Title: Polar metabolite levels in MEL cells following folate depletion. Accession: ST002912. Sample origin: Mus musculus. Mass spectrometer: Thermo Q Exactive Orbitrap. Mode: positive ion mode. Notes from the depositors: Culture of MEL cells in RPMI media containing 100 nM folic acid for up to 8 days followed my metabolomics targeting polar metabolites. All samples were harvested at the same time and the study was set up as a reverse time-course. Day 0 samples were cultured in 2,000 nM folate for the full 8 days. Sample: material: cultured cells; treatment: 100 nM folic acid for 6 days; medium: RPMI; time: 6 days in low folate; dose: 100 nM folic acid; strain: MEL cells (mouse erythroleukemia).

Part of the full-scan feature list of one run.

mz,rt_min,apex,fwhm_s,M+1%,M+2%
71.073,8.94,8.9e5,16,-,-
86.096,8.94,8.5e5,9,-,-
258.110,8.96,1.4e9,17,9,1
515.213,8.96,2.7e7,11,19,-
523.199,8.96,2.2e6,14,23,-
261.167,8.96,8.1e5,18,-,-
537.195,8.98,7.5e6,14,18,-
129.066,8.98,4.9e6,7,-,-
526.197,8.98,2.5e6,12,47,-
768.120,8.98,8.1e5,18,-,-
397.153,9.00,1.6e6,11,-,-
132.065,9.02,1.3e8,11,6,1
280.091,9.02,1.7e7,19,-,-
86.060,9.02,5.1e6,14,-,-
296.065,9.02,3.2e6,18,6,9
146.165,9.02,2.8e6,34,-,-
258.132,9.02,1.7e6,12,-,-
258.144,9.02,9.0e5,9,-,-
258.121,9.04,3.3e6,19,-,-
90.055,9.06,3.2e7,11,3,-
114.055,9.06,2.5e6,14,-,-
94.062,9.06,1.6e6,16,-,-
129.066,9.09,1.5e7,11,5,-
217.129,9.09,3.0e6,16,10,-
230.095,9.09,1.2e6,16,-,-
696.142,9.09,8.2e5,34,-,-
348.070,9.17,1.0e7,11,10,2
123.055,9.17,2.2e6,7,-,-
237.108,9.17,1.1e6,11,-,-
320.090,9.17,9.0e5,14,12,-
123.040,9.21,7.9e5,27,-,-
147.076,9.25,2.7e8,7,11,-
146.092,9.25,6.6e6,9,-,-
332.561,9.25,5.3e6,7,26,-
73.790,9.25,1.1e6,9,-,-
664.116,9.28,3.9e7,16,24,6
147.083,9.28,2.1e6,9,-,-
686.097,9.28,1.2e6,16,31,-
104.107,9.32,2.9e7,16,6,-
169.058,9.32,4.7e6,16,-,-
147.069,9.32,3.1e6,11,-,-
147.067,9.32,1.3e6,14,-,-
147.124,9.32,1.2e6,14,-,-
130.044,9.32,1.1e6,14,-,-
147.071,9.36,5.1e6,11,-,-
101.071,9.36,3.9e6,16,-,-
102.055,9.36,1.2e6,18,-,-
281.062,9.36,7.3e5,34,31,-
130.050,9.40,2.3e8,16,5,-
148.073,9.40,4.8e6,16,-,-
149.080,9.40,3.7e6,18,8,-
147.083,9.40,3.3e6,9,-,-
192.050,9.40,1.3e6,36,-,-
147.028,9.40,1.3e6,14,-,-
147.135,9.40,7.5e5,14,-,-
84.044,9.44,1.4e7,16,-,-
116.034,9.44,2.7e6,7,-,-
130.046,9.44,1.4e6,9,-,-
126.022,9.44,1.1e6,16,-,-
377.087,9.44,9.5e5,26,-,-
420.107,9.47,3.8e6,12,20,3
473.119,9.47,3.4e6,12,19,4
129.018,9.47,2.8e6,11,-,-
440.133,9.49,1.5e6,15,19,-
147.084,9.51,2.0e6,16,-,-
133.061,9.55,1.6e8,14,5,1
177.039,9.55,7.2e7,20,7,1
116.034,9.55,1.3e7,11,5,-
141.018,9.55,1.3e7,20,8,-
194.066,9.55,9.8e6,20,6,-
87.055,9.55,9.0e6,14,3,-
155.043,9.55,4.9e6,11,-,-
251.069,9.55,3.5e6,10,-,-
493.110,9.55,2.5e6,11,18,4
95.013,9.55,1.6e6,20,-,-
364.056,9.55,1.3e6,17,36,-
134.058,9.55,1.2e6,11,-,-
74.024,9.55,1.1e6,14,-,-
159.029,9.55,1.1e6,23,-,-
113.023,9.55,7.4e5,20,-,-
90.055,9.59,6.2e6,11,3,-
375.040,9.59,4.1e6,25,19,13
378.083,9.59,3.2e6,27,15,-
361.057,9.59,3.1e6,26,14,3
551.073,9.59,2.5e6,23,-,-
383.039,9.59,2.2e6,17,17,-
567.050,9.59,1.9e6,27,24,-
391.018,9.59,1.4e6,27,13,2
360.060,9.59,7.8e5,26,-,-
199.021,9.62,2.2e7,18,6,1
375.053,9.62,2.5e6,16,12,-
372.044,9.62,2.0e6,18,30,-
214.995,9.62,1.2e6,14,-,-
284.028,9.62,8.9e5,20,27,-
308.106,9.66,2.7e6,11,5,-
104.071,9.66,1.3e6,20,-,-
308.114,9.66,1.2e6,11,-,-
76.039,9.66,9.6e5,9,-,-
200.076,9.66,9.2e5,7,-,-
552.076,9.66,8.9e5,23,-,-
308.091,9.70,6.2e8,10,11,4
311.094,9.70,1.4e7,10,9,4
179.048,9.70,3.5e6,14,-,-
298.096,9.70,2.4e6,15,10,-
76.022,9.70,1.8e6,11,-,-
162.076,9.70,1.7e6,14,-,-
233.059,9.70,1.6e6,14,-,-
252.071,9.70,1.2e6,8,-,-
399.144,9.72,1.9e7,15,16,4
106.050,9.74,2.1e7,7,4,-
330.072,9.74,6.6e6,14,9,4
133.061,9.74,5.7e6,7,-,-
615.174,9.74,3.5e6,9,22,-
252.108,9.74,1.2e6,9,-,-
346.046,9.74,1.2e6,12,-,-
425.044,9.74,8.9e5,12,-,-
76.039,9.77,3.4e6,11,-,-
198.053,9.77,1.3e6,14,-,-
513.139,9.79,1.3e6,15,23,-
523.147,9.79,1.2e6,9,27,-
216.063,9.81,1.9e7,14,6,-
491.157,9.81,6.7e6,9,12,4
184.139,9.81,1.9e6,9,-,-
148.108,9.81,1.3e6,9,-,-
184.066,9.85,8.7e6,14,-,-
184.065,9.85,8.1e6,9,-,-
184.082,9.85,6.4e6,14,-,-
399.129,9.85,3.2e6,9,11,-
184.062,9.85,3.2e6,14,-,-
125.000,9.85,2.4e6,18,-,-
148.012,9.85,1.8e6,11,-,-
184.088,9.85,1.4e6,16,-,-
427.106,9.85,9.1e5,10,-,-
368.090,9.85,8.0e5,16,23,-
367.139,9.87,4.1e7,10,12,2
389.121,9.87,7.4e5,11,6,-
184.073,9.89,1.1e9,16,5,1
148.060,9.89,8.0e8,16,6,1
130.050,9.89,8.7e7,16,5,-
84.044,9.89,1.7e7,16,3,-
102.055,9.89,1.3e7,14,6,-
206.055,9.89,5.7e6,20,-,-
185.071,9.89,4.4e6,14,-,-
149.058,9.89,3.2e6,16,-,-
154.074,9.89,3.2e6,16,-,-
317.083,9.89,1.7e6,11,28,13
222.029,9.89,1.2e6,20,-,-
131.034,9.89,1.0e6,14,-,-
333.060,9.89,7.4e5,11,5,-
353.108,9.91,9.1e5,11,-,-
262.050,9.93,1.1e7,19,-,-
118.086,9.93,3.6e6,18,-,-
184.141,9.93,1.8e6,11,-,-
148.109,9.93,1.5e6,11,-,-
170.042,9.93,1.2e6,16,-,-
211.056,9.93,7.4e5,14,-,-
184.083,9.96,4.8e6,16,-,-
148.067,9.96,3.6e6,11,-,-
184.005,9.96,1.2e6,7,-,-
336.140,10.00,9.0e5,9,-,-
280.102,10.04,1.5e7,11,11,2
357.122,10.04,4.0e6,14,16,5
116.034,10.04,2.6e6,9,-,-
262.092,10.04,2.0e6,12,11,-
134.045,10.08,2.8e7,11,5,1
88.039,10.08,2.8e6,11,-,-
139.055,10.08,1.8e6,11,-,-
74.024,10.08,8.1e5,9,-,-
428.036,10.11,7.5e6,13,11,3
116.034,10.11,1.6e6,9,-,-
339.070,10.19,9.6e6,11,9,2
489.114,10.19,3.2e6,10,14,4
348.070,10.19,7.8e5,18,15,6
315.058,10.25,8.3e5,11,14,1
608.089,10.31,1.6e7,14,19,5
245.113,10.31,6.2e6,16,11,-
204.087,10.31,5.2e6,14,9,-
615.154,10.31,1.6e6,14,23,6
630.071,10.31,1.3e6,16,22,-
324.059,10.31,1.0e6,14,9,-
625.115,10.31,9.7e5,14,17,-
260.053,10.40,2.6e6,11,8,-
262.103,10.42,8.0e5,13,11,-
231.097,10.50,5.1e6,14,10,-
349.054,10.55,1.2e6,13,12,-
146.165,10.57,9.3e5,18,8,-
335.073,10.82,2.2e6,12,11,3
223.075,10.84,8.9e5,14,10,-
243.026,10.96,1.7e6,21,6,-
261.037,10.96,1.3e6,12,6,-
273.037,10.96,7.8e5,15,7,-
508.003,11.07,4.9e7,14,11,3
529.972,11.07,2.0e7,13,24,15
570.998,11.07,9.9e6,16,28,16
428.036,11.07,2.6e6,18,-,-
546.999,11.07,2.0e6,14,23,15
627.948,11.07,1.3e6,16,24,16
545.949,11.07,1.1e6,11,14,4
551.954,11.07,9.0e5,18,24,13
123.040,11.07,7.3e5,83,13,18
